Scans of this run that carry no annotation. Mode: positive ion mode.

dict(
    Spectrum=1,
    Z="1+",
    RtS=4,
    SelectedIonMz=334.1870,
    mass=[317.1841, 316.2230, 299.1605, 171.0339, 169.0962, 167.1046, 157.0439, 149.1194, 141.1195, 115.0185, 113.0317, 109.1155, 101.0560, 97.0603],
    abundance=[100, 27, 21, 36, 24, 25, 17, 19, 18, 27, 33, 24, 47, 41]
)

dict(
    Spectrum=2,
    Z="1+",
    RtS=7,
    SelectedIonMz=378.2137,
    mass=[360.1119, 338.2469, 254.9093, 210.1527, 185.2290, 150.0464, 121.1246, 121.1029, 111.0798, 99.0439, 97.0652],
    abundance=[78, 52, 48, 46, 50, 54, 43, 52, 51, 100, 63]
)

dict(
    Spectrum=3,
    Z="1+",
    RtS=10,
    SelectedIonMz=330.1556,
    mass=[313.1068, 312.0521, 295.1611, 272.2525, 271.0797, 270.1459, 267.1975, 256.2465, 253.1241, 213.1252, 210.9980, 207.2317, 186.1998, 169.1465],
    abundance=[100, 31, 13, 6, 4, 5, 9, 5, 10, 4, 7, 11, 14, 10]
)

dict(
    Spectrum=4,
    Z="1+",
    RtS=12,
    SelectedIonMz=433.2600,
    mass=[416.2437, 415.2296, 398.2605, 397.0587, 375.0403, 373.0719, 349.0843, 345.2798, 323.0043, 320.8862, 313.1374, 289.1398, 275.1273, 141.1012],
    abundance=[100, 88, 14, 13, 18, 30, 15, 14, 56, 41, 12, 24, 22, 15]
)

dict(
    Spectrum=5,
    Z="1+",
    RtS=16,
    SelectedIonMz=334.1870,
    mass=[317.1228, 316.1471, 299.0800, 170.9857, 169.1247, 149.0636, 123.0217, 115.0571, 113.1028, 111.1110, 109.1019, 101.0369, 99.0386, 97.0737],
    abundance=[100, 47, 15, 42, 31, 26, 18, 28, 26, 18, 22, 39, 19, 30]
)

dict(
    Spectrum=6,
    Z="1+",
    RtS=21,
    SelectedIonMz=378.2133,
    mass=[378.2086, 361.1825, 360.2559, 343.1305, 320.1769, 318.2398, 315.1161, 292.9703, 248.2942, 157.1443, 115.1062, 113.1548, 101.0846, 97.1321],
    abundance=[100, 56, 86, 18, 10, 14, 15, 11, 13, 16, 12, 15, 12, 12]
)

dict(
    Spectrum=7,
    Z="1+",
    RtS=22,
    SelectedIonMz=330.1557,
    mass=[313.2063, 312.1682, 295.1666, 288.0993, 269.9239, 267.1280, 253.1638, 245.0306, 211.2030, 207.2114, 197.1628, 186.1827, 169.1979, 157.1831],
    abundance=[100, 20, 16, 6, 15, 12, 17, 4, 6, 9, 5, 17, 19, 5]
)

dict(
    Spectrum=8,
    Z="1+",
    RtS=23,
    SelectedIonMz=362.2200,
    mass=[345.1228, 344.3976, 327.1837, 326.0303, 305.1077, 302.0969, 299.0473, 276.9812, 157.0725, 115.1015, 113.0119, 101.0881, 99.0405, 97.0181],
    abundance=[100, 32, 13, 7, 8, 8, 7, 6, 9, 8, 13, 6, 15, 7]
)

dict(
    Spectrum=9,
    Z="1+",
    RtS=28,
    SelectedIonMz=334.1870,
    mass=[317.1347, 316.2612, 299.2107, 171.1166, 169.1183, 157.1090, 149.0858, 115.1198, 113.1255, 111.1282, 109.1415, 101.1180, 99.0326, 97.0752],
    abundance=[100, 28, 22, 32, 23, 12, 13, 23, 15, 15, 13, 30, 18, 30]
)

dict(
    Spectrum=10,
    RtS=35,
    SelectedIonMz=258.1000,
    mass=[241.1000, 239.9747, 223.1992, 222.0717, 213.2135, 183.2112, 181.1799],
    abundance=[100, 19, 9, 3, 4, 4, 3]
)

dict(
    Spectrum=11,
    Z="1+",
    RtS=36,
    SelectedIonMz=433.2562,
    mass=[416.2226, 415.2143, 397.1778, 389.1469, 387.2475, 375.1669, 373.2303, 359.1645, 329.1495, 322.9715, 320.9049, 275.2192, 141.1288, 127.1644],
    abundance=[100, 78, 18, 16, 16, 21, 44, 17, 16, 46, 48, 15, 21, 22]
)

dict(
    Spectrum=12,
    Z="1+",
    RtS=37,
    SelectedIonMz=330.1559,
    mass=[313.1514, 312.1886, 295.1967, 294.1707, 286.1088, 284.2086, 271.0075, 267.1815, 258.1024, 253.1194, 251.9942, 207.1740, 186.0768, 169.1664],
    abundance=[100, 24, 13, 9, 8, 10, 11, 9, 8, 19, 9, 13, 21, 23]
)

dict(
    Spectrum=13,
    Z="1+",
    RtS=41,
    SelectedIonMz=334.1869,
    mass=[317.1342, 316.1082, 299.1545, 171.0677, 169.0758, 167.0641, 156.9839, 149.1503, 115.1189, 113.0499, 109.0263, 101.1348, 99.0181, 97.1177],
    abundance=[100, 30, 20, 38, 34, 19, 18, 18, 29, 31, 21, 29, 26, 36]
)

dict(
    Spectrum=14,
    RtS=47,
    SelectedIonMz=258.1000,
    mass=[241.1013, 240.1693, 223.1812, 215.9637, 213.2362, 212.1045],
    abundance=[100, 27, 11, 3, 4, 3]
)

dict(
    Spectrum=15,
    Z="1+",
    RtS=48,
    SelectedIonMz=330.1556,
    mass=[313.1177, 312.1853, 295.2930, 286.1244, 285.2330, 272.1134, 271.1281, 253.1015, 245.0669, 213.1327, 207.1396, 186.9930, 186.0321, 169.1194],
    abundance=[100, 36, 10, 8, 8, 13, 8, 10, 6, 5, 10, 6, 24, 14]
)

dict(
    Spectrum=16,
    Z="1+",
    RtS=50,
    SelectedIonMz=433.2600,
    mass=[416.2979, 415.1568, 398.2586, 397.1170, 389.2216, 387.2742, 375.0694, 373.0612, 345.2837, 322.9093, 320.9667, 313.1259, 275.1671, 141.1148],
    abundance=[100, 87, 22, 18, 20, 23, 49, 45, 34, 41, 39, 23, 18, 21]
)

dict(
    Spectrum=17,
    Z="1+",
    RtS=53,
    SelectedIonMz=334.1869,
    mass=[317.0945, 316.1747, 299.2035, 171.0640, 169.1743, 167.1746, 155.1610, 149.0000, 115.0817, 113.0017, 111.0960, 109.0859, 101.0980, 97.0675],
    abundance=[100, 31, 26, 45, 32, 22, 21, 23, 30, 31, 23, 22, 31, 36]
)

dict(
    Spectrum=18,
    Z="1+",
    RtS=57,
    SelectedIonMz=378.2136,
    mass=[375.8851, 360.1132, 298.2734, 147.8411, 142.0995, 137.0970, 109.0556, 99.0442, 97.0649, 97.0035],
    abundance=[37, 52, 31, 28, 33, 40, 32, 100, 59, 30]
)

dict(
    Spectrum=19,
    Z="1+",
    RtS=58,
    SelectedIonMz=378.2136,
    mass=[361.1194, 360.1374, 343.0805, 336.8882, 318.1828, 248.2746, 142.1180, 141.0716, 123.1281, 115.0667, 113.1400, 111.1205, 101.1215, 99.1375],
    abundance=[100, 98, 29, 15, 29, 15, 13, 19, 13, 24, 21, 13, 12, 39]
)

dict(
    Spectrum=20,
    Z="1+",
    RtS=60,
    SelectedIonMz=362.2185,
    mass=[345.1644, 344.2644, 327.2908, 317.9960, 305.0057, 303.1233, 302.1977, 299.2605, 285.1860, 277.1167, 232.2337, 169.0634, 157.1566, 123.1402],
    abundance=[100, 39, 21, 6, 9, 10, 14, 5, 7, 7, 6, 6, 12, 13]
)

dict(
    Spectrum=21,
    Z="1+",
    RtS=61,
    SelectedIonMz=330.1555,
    mass=[313.2071, 311.9939, 295.1898, 288.7401, 284.2668, 272.2464, 270.1187, 267.1772, 253.2024, 213.1631, 186.0642, 181.0714, 169.1807, 137.1419],
    abundance=[100, 29, 13, 8, 7, 5, 7, 7, 16, 5, 18, 5, 9, 4]
)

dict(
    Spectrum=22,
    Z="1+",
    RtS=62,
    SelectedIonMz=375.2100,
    mass=[359.1367, 358.2640, 357.1754, 340.1517, 339.1382, 331.1460, 319.0911, 317.2751, 315.0971, 285.0206, 277.0934, 271.1586, 211.2106, 168.8596],
    abundance=[7, 64, 100, 9, 16, 23, 13, 15, 24, 11, 10, 8, 7, 10]
)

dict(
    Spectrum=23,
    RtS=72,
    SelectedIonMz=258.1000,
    mass=[241.0812, 240.0787, 223.1422, 216.1717, 199.1303, 180.2155, 136.9785],
    abundance=[100, 14, 6, 3, 4, 4, 3]
)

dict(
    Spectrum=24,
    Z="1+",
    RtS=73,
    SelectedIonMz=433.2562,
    mass=[416.3169, 415.2501, 401.0830, 398.1734, 389.2006, 375.0198, 373.0927, 345.1486, 322.8816, 320.8285, 319.0284, 313.1961, 289.1747, 275.1646],
    abundance=[100, 74, 13, 17, 11, 17, 22, 17, 27, 40, 10, 12, 12, 10]
)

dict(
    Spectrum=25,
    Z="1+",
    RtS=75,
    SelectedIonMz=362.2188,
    mass=[345.0925, 344.1769, 327.1144, 319.0017, 302.1474, 295.1401, 277.0121, 157.1307, 123.0651, 113.1089, 111.0576, 101.0892, 99.0313, 97.1001],
    abundance=[100, 37, 25, 6, 7, 5, 6, 14, 9, 8, 7, 7, 19, 11]
)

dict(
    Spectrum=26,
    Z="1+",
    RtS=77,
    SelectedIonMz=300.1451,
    mass=[283.1039, 282.1767, 265.1925, 264.1263, 259.0548, 258.1501, 255.2000, 254.1985, 240.1584, 238.1101, 237.2819, 225.0610, 214.9299, 211.9353],
    abundance=[100, 47, 10, 6, 4, 3, 4, 7, 9, 4, 4, 8, 3, 4]
)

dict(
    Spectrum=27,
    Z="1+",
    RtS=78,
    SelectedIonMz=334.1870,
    mass=[317.1450, 316.1773, 171.1262, 169.0369, 167.0941, 149.0888, 141.1208, 123.1418, 115.1325, 113.0212, 109.0793, 101.0200, 99.0470, 97.0454],
    abundance=[100, 49, 30, 23, 23, 21, 19, 19, 28, 28, 21, 32, 23, 37]
)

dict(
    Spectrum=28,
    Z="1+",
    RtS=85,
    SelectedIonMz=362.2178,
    mass=[345.1211, 344.0814, 327.1539, 318.1645, 302.1255, 299.0525, 181.2114, 157.0523, 136.9491, 115.0073, 113.0638, 101.1331, 99.0321, 97.1041],
    abundance=[100, 21, 16, 5, 17, 6, 6, 7, 5, 6, 16, 6, 12, 8]
)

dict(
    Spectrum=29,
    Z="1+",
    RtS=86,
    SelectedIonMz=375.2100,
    mass=[358.1335, 357.1852, 340.2578, 331.1012, 329.1823, 319.0634, 316.9726, 314.9732, 298.1808, 293.0451, 287.1978, 235.1442, 183.0874, 177.0890],
    abundance=[99, 100, 12, 17, 15, 32, 28, 36, 12, 17, 18, 14, 11, 13]
)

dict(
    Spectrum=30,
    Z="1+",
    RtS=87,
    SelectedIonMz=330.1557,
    mass=[313.2261, 312.2966, 311.3320, 295.2138, 285.3492, 272.2021, 270.1764, 267.1757, 253.1718, 207.2351, 187.1033, 186.1880, 185.1359, 169.1827],
    abundance=[100, 31, 7, 20, 6, 11, 10, 17, 9, 18, 6, 8, 5, 16]
)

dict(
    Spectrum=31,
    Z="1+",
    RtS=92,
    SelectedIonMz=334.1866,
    mass=[317.1750, 316.2104, 299.1483, 257.2076, 171.0605, 169.0965, 167.1746, 149.1258, 115.0351, 113.1182, 111.1037, 101.0469, 99.0337, 96.9752],
    abundance=[100, 29, 23, 15, 31, 23, 23, 18, 26, 21, 19, 35, 18, 29]
)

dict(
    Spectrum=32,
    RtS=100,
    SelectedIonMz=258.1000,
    mass=[241.1243, 240.0773, 223.1806, 217.0257, 213.1722, 200.1002, 198.0193],
    abundance=[100, 13, 10, 9, 7, 5, 5]
)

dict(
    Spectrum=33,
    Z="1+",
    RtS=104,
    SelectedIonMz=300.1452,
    mass=[291.2673, 283.1097, 282.3032, 265.2656, 264.1514, 258.1786, 256.1664, 254.1882, 242.1921, 241.0425, 240.2603, 225.2820, 179.0396],
    abundance=[3, 100, 41, 4, 6, 6, 3, 5, 6, 5, 6, 6, 6]
)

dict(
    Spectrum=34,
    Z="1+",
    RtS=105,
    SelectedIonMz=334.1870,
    mass=[317.2105, 316.0912, 299.0304, 271.0723, 257.0823, 171.0476, 169.1173, 167.0130, 115.1362, 113.0894, 111.1247, 109.1472, 101.0503, 97.0706],
    abundance=[100, 25, 23, 16, 18, 32, 20, 18, 20, 20, 16, 20, 27, 39]
)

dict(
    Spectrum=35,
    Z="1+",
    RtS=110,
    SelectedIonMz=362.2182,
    mass=[345.1953, 344.2398, 327.2120, 303.0383, 302.1222, 285.2011, 277.1127, 271.2211, 157.1761, 123.0779, 113.0580, 111.0388, 101.0778, 99.0783],
    abundance=[100, 31, 17, 7, 10, 6, 5, 6, 8, 6, 11, 4, 7, 13]
)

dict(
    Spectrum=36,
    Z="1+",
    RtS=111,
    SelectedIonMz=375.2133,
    mass=[358.1839, 357.2061, 346.9889, 340.3222, 339.1748, 333.2281, 331.0809, 319.0720, 317.1318, 315.1106, 313.3518, 287.1268, 275.0188, 271.2332],
    abundance=[53, 100, 13, 10, 16, 13, 19, 21, 19, 21, 12, 8, 9, 9]
)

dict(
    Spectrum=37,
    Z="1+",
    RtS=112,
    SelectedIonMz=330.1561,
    mass=[313.1504, 312.1158, 295.0436, 285.3160, 284.2647, 272.2809, 270.2538, 267.2010, 253.1330, 211.0171, 207.2439, 186.0969, 183.0142, 169.1574],
    abundance=[100, 29, 12, 7, 5, 6, 17, 7, 8, 5, 11, 10, 5, 7]
)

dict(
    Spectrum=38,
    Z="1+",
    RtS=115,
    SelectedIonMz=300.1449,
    mass=[283.1404, 282.0735, 265.0576, 264.1659, 258.1536, 255.2211, 254.1551, 241.1044, 240.1466, 237.1404, 225.0718, 212.1620, 155.0413, 139.0821],
    abundance=[100, 52, 4, 9, 3, 4, 13, 10, 8, 4, 4, 5, 3, 3]
)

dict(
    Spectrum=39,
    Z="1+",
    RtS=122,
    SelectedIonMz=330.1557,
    mass=[313.0973, 312.2637, 295.1897, 285.0557, 284.1190, 267.0547, 258.0672, 256.2323, 253.1281, 207.1209, 185.9912, 179.1692, 175.9882, 169.1195],
    abundance=[100, 35, 14, 9, 6, 5, 4, 9, 15, 6, 14, 3, 4, 3]
)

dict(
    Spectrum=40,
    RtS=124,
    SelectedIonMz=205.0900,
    mass=[187.1651, 177.1757, 163.9862, 163.1444, 161.0577, 149.1145, 147.0500, 145.0151, 135.1734, 127.1218, 123.1381, 121.1598, 113.1441, 109.0568],
    abundance=[100, 53, 6, 33, 35, 56, 8, 37, 11, 7, 4, 11, 6, 4]
)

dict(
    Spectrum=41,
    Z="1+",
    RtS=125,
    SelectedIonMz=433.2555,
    mass=[416.2676, 415.2092, 397.0896, 389.2490, 376.0065, 375.1616, 373.0654, 345.1545, 323.0451, 320.9953, 319.0067, 313.1588, 289.2316, 210.9926],
    abundance=[97, 100, 20, 22, 11, 20, 39, 14, 20, 33, 14, 17, 14, 15]
)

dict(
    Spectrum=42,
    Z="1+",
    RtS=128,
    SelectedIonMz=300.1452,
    mass=[283.0833, 282.1840, 265.0851, 258.9799, 255.9696, 255.0896, 254.1992, 241.2208, 226.1644, 222.9974, 212.1531, 200.0604, 181.0507, 113.0525],
    abundance=[100, 47, 4, 4, 5, 6, 12, 6, 4, 6, 3, 5, 3, 3]
)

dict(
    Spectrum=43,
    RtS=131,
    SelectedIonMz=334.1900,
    mass=[326.2189, 325.3164, 317.1068, 316.1141, 310.6807, 302.0949, 299.0839, 272.8603, 261.0125, 171.0089, 169.0349, 149.1556, 113.0402, 101.0409],
    abundance=[6, 100, 20, 16, 8, 9, 5, 4, 5, 6, 4, 5, 4, 7]
)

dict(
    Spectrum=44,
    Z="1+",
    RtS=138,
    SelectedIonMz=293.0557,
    mass=[275.0074, 260.9966, 242.9903, 215.0357, 197.0347],
    abundance=[58, 95, 14, 100, 37]
)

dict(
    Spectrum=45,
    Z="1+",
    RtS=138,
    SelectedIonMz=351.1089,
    mass=[304.3162, 303.3111, 211.1348, 210.1290, 193.1021, 192.0963, 191.0899, 171.1204, 165.1297, 164.1234, 163.1173, 162.1100, 133.0838, 115.0941],
    abundance=[28, 12, 24, 53, 49, 100, 39, 27, 7, 36, 38, 8, 7, 7]
)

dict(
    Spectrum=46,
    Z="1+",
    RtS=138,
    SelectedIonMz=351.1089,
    mass=[333.2826, 332.3241, 331.2723, 318.2505, 305.3501, 304.2651, 303.2173, 292.9521, 218.0294, 211.0853, 210.0491, 192.1227, 171.1219, 163.1859],
    abundance=[46, 69, 29, 13, 11, 26, 15, 11, 13, 61, 100, 12, 11, 10]
)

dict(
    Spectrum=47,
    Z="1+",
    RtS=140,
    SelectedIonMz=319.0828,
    mass=[272.1734, 264.9016, 255.1181, 209.9471, 193.0509, 192.0969, 175.0910, 163.1166, 133.8307, 126.0632, 125.0600, 110.0650, 97.0646, 93.0165],
    abundance=[17, 4, 12, 5, 7, 5, 4, 11, 4, 31, 100, 34, 16, 4]
)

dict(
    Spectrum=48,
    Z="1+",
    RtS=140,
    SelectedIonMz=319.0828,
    mass=[302.1935, 301.1721, 300.1642, 287.1082, 286.1307, 274.2374, 272.2208, 271.2723, 256.1489, 255.1754, 221.1315, 163.1445, 144.0345, 125.1202],
    abundance=[30, 100, 51, 50, 40, 23, 48, 35, 24, 33, 28, 23, 51, 24]
)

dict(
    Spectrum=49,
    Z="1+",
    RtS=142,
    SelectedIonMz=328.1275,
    mass=[311.1631, 310.1557, 293.1218, 284.1716, 283.1849, 240.1543, 222.1759, 215.0987, 178.1672, 177.1182, 134.0198, 132.9969, 114.0807, 89.0361],
    abundance=[100, 32, 23, 15, 11, 17, 21, 10, 25, 19, 35, 45, 37, 27]
)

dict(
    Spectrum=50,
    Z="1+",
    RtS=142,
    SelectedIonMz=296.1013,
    mass=[157.0837, 150.0779, 114.0661],
    abundance=[4, 100, 3]
)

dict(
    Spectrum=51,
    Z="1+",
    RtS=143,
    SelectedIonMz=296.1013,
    mass=[279.1949, 278.1708, 264.1447, 261.1878, 254.0332, 250.2061, 243.1052, 221.1181, 218.1431, 216.0671, 199.1286, 177.1170, 150.1734, 114.0275],
    abundance=[40, 87, 16, 8, 12, 8, 16, 10, 10, 6, 24, 13, 100, 58]
)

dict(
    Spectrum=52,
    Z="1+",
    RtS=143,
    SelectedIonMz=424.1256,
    mass=[416.3037, 415.3030, 407.0117, 406.0477, 392.1173, 311.2323, 293.0678, 210.1591, 164.1135, 132.0307, 114.0668],
    abundance=[4, 70, 9, 13, 5, 3, 4, 6, 4, 100, 5]
)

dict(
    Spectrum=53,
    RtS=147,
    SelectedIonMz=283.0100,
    mass=[265.2092, 251.0693, 239.1864, 225.0530, 221.1568, 195.2046, 177.1114, 133.0541, 89.0666],
    abundance=[16, 5, 10, 13, 13, 17, 100, 83, 66]
)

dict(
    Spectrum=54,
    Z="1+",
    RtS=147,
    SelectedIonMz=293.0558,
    mass=[275.0047, 260.9926, 243.0294, 215.0660, 197.0269, 128.9698],
    abundance=[56, 96, 14, 100, 34, 5]
)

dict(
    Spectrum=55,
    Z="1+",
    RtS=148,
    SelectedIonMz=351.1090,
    mass=[268.9992, 192.0963, 186.9959, 104.9924],
    abundance=[4, 3, 98, 100]
)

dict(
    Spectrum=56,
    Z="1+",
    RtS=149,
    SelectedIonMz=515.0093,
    mass=[268.9994, 186.9959, 104.9924],
    abundance=[50, 100, 34]
)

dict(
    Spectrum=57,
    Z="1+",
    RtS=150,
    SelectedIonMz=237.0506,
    mass=[219.1781, 204.9950, 181.1102, 179.1651, 177.1332, 173.0493, 151.0933, 141.1666, 123.0916, 119.0342],
    abundance=[11, 100, 3, 3, 8, 12, 3, 5, 3, 16]
)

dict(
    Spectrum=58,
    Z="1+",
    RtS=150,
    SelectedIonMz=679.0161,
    mass=[268.9992, 186.9959, 104.9923],
    abundance=[100, 47, 12]
)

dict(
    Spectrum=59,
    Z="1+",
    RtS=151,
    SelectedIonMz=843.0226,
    mass=[760.9902, 679.0619, 678.4235, 597.0209, 514.9930],
    abundance=[44, 100, 11, 5, 19]
)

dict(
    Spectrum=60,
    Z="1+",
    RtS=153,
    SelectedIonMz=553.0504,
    mass=[307.0399, 225.0366, 186.9960, 104.9925],
    abundance=[62, 100, 51, 49]
)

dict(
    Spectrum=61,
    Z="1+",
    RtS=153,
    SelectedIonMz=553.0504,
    mass=[470.9456, 388.9953, 388.3858, 307.0197, 268.9581, 186.9801],
    abundance=[61, 81, 6, 6, 100, 13]
)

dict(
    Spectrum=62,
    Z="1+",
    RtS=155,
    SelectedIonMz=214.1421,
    mass=[196.2069, 151.0812, 150.0986],
    abundance=[7, 100, 3]
)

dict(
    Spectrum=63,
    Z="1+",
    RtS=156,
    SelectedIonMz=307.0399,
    mass=[224.9949],
    abundance=[100]
)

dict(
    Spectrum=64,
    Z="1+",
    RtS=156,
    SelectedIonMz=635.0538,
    mass=[389.0432, 307.0398, 268.9994, 225.0365, 186.9959, 104.9924],
    abundance=[4, 100, 17, 45, 44, 18]
)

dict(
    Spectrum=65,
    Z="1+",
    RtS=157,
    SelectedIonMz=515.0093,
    mass=[268.9994, 186.9960, 104.9924],
    abundance=[49, 100, 35]
)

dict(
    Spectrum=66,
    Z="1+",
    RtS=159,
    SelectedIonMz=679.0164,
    mass=[268.9994, 186.9960, 104.9924],
    abundance=[100, 48, 11]
)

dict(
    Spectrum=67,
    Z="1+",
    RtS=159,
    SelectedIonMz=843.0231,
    mass=[760.9053, 678.9646, 678.1007, 596.9343, 514.8981],
    abundance=[44, 100, 8, 5, 20]
)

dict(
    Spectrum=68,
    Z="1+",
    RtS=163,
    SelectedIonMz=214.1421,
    mass=[197.0792, 196.1030, 151.0779, 150.1371],
    abundance=[3, 6, 100, 4]
)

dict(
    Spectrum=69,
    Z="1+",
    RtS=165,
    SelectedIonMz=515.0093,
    mass=[268.9994, 186.9960, 104.9924],
    abundance=[50, 100, 33]
)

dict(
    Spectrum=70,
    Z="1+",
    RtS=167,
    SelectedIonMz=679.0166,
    mass=[268.9993, 186.9959, 104.9924],
    abundance=[100, 51, 12]
)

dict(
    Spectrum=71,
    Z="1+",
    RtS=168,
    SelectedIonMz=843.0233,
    mass=[760.9249, 678.8846, 596.9601, 514.9031],
    abundance=[38, 100, 5, 15]
)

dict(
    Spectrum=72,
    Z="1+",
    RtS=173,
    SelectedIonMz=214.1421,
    mass=[196.1183, 195.2111, 186.0508, 168.1645, 151.0973, 150.1766, 149.1368, 140.0243],
    abundance=[24, 4, 8, 10, 100, 3, 3, 3]
)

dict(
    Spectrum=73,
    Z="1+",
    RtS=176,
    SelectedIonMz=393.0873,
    mass=[375.0605, 337.7068, 336.9879, 335.0916],
    abundance=[7, 3, 100, 3]
)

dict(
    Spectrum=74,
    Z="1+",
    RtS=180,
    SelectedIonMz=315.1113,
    mass=[298.2067, 297.2203, 287.0925, 283.0850, 279.0542, 273.2524, 271.2737, 269.2024, 257.0945, 255.0253, 233.0958, 227.1019, 217.1823, 187.2011],
    abundance=[14, 100, 10, 33, 14, 13, 9, 37, 12, 36, 12, 8, 20, 25]
)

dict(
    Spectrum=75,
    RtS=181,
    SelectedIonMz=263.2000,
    mass=[263.1973, 174.1495, 156.1389, 130.0868, 104.9925],
    abundance=[55, 100, 8, 34, 3]
)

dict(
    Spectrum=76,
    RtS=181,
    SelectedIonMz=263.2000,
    mass=[245.1302, 174.1407, 130.0425],
    abundance=[8, 100, 51]
)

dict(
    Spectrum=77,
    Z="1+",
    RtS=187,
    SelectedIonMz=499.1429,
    mass=[499.1427, 443.0802, 387.0173, 331.0871, 245.0947, 213.0087, 198.9929, 189.0318],
    abundance=[12, 100, 30, 5, 21, 18, 14, 16]
)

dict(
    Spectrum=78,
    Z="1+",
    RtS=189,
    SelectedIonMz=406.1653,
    mass=[389.2079, 388.1550, 387.3950, 371.2050, 360.1953, 359.1016, 350.0579, 349.0161, 240.9440, 239.1695, 210.0117],
    abundance=[11, 16, 4, 4, 22, 100, 6, 4, 4, 3, 23]
)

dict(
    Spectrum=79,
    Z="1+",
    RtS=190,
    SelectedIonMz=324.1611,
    mass=[324.1610, 294.1503, 292.1347, 291.1287, 264.1400, 263.1335, 260.1086, 259.1022, 233.1228, 232.1139, 231.1073, 217.1029, 216.0966, 208.1278],
    abundance=[100, 12, 12, 78, 3, 20, 20, 9, 4, 9, 6, 5, 3, 6]
)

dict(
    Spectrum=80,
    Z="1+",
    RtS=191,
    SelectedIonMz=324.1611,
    mass=[307.2183, 306.2592, 305.2520, 294.2223, 292.0755, 291.0844, 265.2484, 264.2627, 263.2359, 260.1606],
    abundance=[3, 8, 3, 12, 11, 100, 4, 3, 10, 3]
)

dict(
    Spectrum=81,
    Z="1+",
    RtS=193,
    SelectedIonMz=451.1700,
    mass=[433.1550, 395.1030, 387.1945, 377.0927, 369.1830, 339.0404, 331.1315, 321.0300, 313.1210, 275.0689, 231.0790, 175.0160, 165.0317, 117.0103],
    abundance=[49, 92, 55, 44, 7, 13, 100, 7, 4, 4, 8, 6, 15, 4]
)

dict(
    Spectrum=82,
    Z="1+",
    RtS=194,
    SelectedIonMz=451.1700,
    mass=[433.2001, 395.1095, 387.1982, 331.1697],
    abundance=[44, 100, 49, 4]
)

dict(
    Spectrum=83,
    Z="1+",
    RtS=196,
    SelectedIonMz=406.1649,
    mass=[389.1708, 388.2866, 360.1649, 359.1468, 241.0557, 239.0562, 210.1325],
    abundance=[4, 6, 23, 100, 4, 4, 6]
)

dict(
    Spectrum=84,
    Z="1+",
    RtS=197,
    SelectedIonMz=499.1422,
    mass=[499.1425, 443.0802, 387.0172, 245.0947, 213.0087, 198.9929, 189.0318],
    abundance=[9, 100, 32, 30, 5, 19, 23]
)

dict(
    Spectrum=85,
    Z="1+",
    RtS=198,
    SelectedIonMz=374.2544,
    mass=[374.2549, 146.1180, 113.0599],
    abundance=[100, 64, 31]
)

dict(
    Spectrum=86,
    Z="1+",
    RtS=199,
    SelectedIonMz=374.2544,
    mass=[357.1563, 356.2355, 342.3417, 339.2457, 317.1070, 314.2489, 302.1942, 297.1411, 169.1413, 146.1231, 113.0378],
    abundance=[34, 19, 5, 8, 3, 3, 5, 6, 4, 100, 19]
)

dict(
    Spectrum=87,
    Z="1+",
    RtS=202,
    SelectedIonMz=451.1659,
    mass=[433.1577, 395.1047, 391.1390, 387.2049, 331.1387],
    abundance=[50, 100, 3, 56, 4]
)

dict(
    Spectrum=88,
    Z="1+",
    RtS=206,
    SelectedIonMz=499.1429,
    mass=[499.1429, 443.0803, 387.0174, 245.0948, 198.9930, 189.0319],
    abundance=[9, 100, 33, 35, 20, 26]
)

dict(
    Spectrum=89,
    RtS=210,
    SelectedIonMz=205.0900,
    mass=[188.1005, 187.1606, 177.2027, 175.1869, 164.0441, 163.0037, 161.1988, 159.0987, 149.0118, 147.1520, 145.0961, 135.1185, 121.0073, 95.1185],
    abundance=[5, 100, 35, 8, 7, 42, 26, 17, 58, 26, 40, 11, 17, 8]
)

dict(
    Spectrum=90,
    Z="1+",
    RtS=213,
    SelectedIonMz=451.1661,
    mass=[433.1754, 395.1042, 387.1994, 331.1238],
    abundance=[48, 100, 50, 4]
)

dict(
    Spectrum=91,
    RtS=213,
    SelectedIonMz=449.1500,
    mass=[393.0869, 337.0246, 269.1318, 260.9932],
    abundance=[100, 37, 4, 16]
)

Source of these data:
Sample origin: Homo sapiens
MS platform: LTQ Velos ETD
Study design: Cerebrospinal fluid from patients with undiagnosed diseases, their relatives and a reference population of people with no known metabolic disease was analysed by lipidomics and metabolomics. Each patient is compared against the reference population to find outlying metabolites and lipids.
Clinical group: reference population, no known metabolic disease
Method: LC-MS/MS lipidomics, positive mode
Material: cerebrospinal fluid
Title: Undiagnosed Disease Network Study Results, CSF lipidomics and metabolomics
